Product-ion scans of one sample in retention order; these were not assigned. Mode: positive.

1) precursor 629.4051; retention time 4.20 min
(89.0584,4) (177.1068,5) (183.1312,4) (184.8307,4) (233.1780,5) (263.1908,5) (437.3766,4) (531.9506,5) (568.5595,4) (587.5966,4) (604.1952,4) (605.4529,5) (627.8563,4) (629.3982,100)

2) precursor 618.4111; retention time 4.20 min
(103.0754,18) (147.1021,23) (165.1024,15) (227.9260,29) (405.3539,16) (477.9847,16) (540.0115,58) (557.1614,54) (599.2545,30) (600.2535,19) (615.1691,17) (615.3721,35) (615.8777,32) (616.1731,100)

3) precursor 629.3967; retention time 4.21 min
(103.0758,20) (133.0822,12) (145.1245,12) (151.0810,12) (166.0952,10) (210.9291,10) (231.1410,14) (238.1466,12) (254.1943,13) (563.3247,10) (568.4482,13) (603.3320,15) (627.3788,18) (629.3975,100)

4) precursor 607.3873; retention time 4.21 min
(101.0812,4) (147.0903,6) (191.1267,4) (269.1718,5) (296.7005,6) (388.7929,4) (447.9177,4) (466.1569,6) (528.2695,5) (539.9965,5) (548.2698,5) (571.1864,4) (599.6755,4) (607.3884,100)

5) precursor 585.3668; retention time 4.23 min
(103.0759,7) (147.1054,15) (189.1305,5) (250.1060,6) (285.1656,6) (442.3274,6) (450.2736,5) (480.1960,8) (497.1950,7) (527.8832,8) (528.5405,5) (552.8780,6) (583.2543,22) (585.3672,100)

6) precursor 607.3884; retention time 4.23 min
(87.0404,5) (101.0594,4) (147.0874,5) (179.1133,6) (184.0698,5) (186.1004,6) (209.1298,5) (215.1617,7) (264.0455,5) (382.8521,4) (499.3456,5) (549.8529,5) (603.7062,6) (607.3832,100)

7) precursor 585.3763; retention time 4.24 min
(89.0598,15) (147.0995,9) (161.1155,5) (165.1018,5) (176.1352,6) (293.1715,5) (293.1983,5) (462.2687,9) (479.1902,8) (519.8792,5) (538.2219,4) (565.3455,5) (583.2529,33) (585.3710,100)

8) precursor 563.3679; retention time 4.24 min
(89.0604,100) (103.0740,81) (166.0168,73) (187.1143,81) (191.1271,77) (194.1216,79) (216.1387,75) (231.1480,98) (253.1575,88) (440.7647,88) (472.2809,71) (492.2625,71) (545.6568,87) (546.2643,81)

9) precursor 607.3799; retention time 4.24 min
(101.0606,5) (133.0873,9) (143.0913,6) (147.1020,6) (213.1083,6) (216.1289,6) (285.1821,5) (374.2488,5) (387.1921,5) (447.2642,5) (461.7221,5) (489.8493,6) (533.1017,5) (607.3869,100)

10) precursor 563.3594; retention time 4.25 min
(87.0809,4) (89.0600,8) (100.9113,5) (133.0837,10) (134.0906,5) (149.1150,6) (173.0990,5) (205.1578,5) (231.1361,5) (294.8812,5) (310.3119,7) (560.0060,5) (560.3447,6) (563.3566,100)

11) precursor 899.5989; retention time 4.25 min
(87.0595,8) (131.1104,8) (201.1055,8) (320.2382,8) (525.9312,10) (721.9585,9) (729.3886,8) (777.4013,8) (791.0683,8) (828.4341,10) (840.0148,9) (876.1349,11) (894.4546,8) (899.5929,100)

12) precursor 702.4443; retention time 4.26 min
(85.0651,7) (117.0913,9) (148.1003,7) (183.1322,9) (184.0760,49) (488.1809,9) (613.4277,9) (644.0151,35) (646.9746,11) (653.5292,10) (660.0295,7) (699.9485,14) (700.4850,8) (702.4439,100)

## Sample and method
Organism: Homo sapiens
MS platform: maXis
Preparation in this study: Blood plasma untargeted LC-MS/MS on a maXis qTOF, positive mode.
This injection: time: 030 min after dosing; clinical group: before antibiotics; material: blood plasma; treatment: probe drugs (omeprazole, dextromethorphan, caffeine, midazolam); method: LC-MS/MS positive mode maXis
Title: INN - Drug Metabolism Blood
Tags: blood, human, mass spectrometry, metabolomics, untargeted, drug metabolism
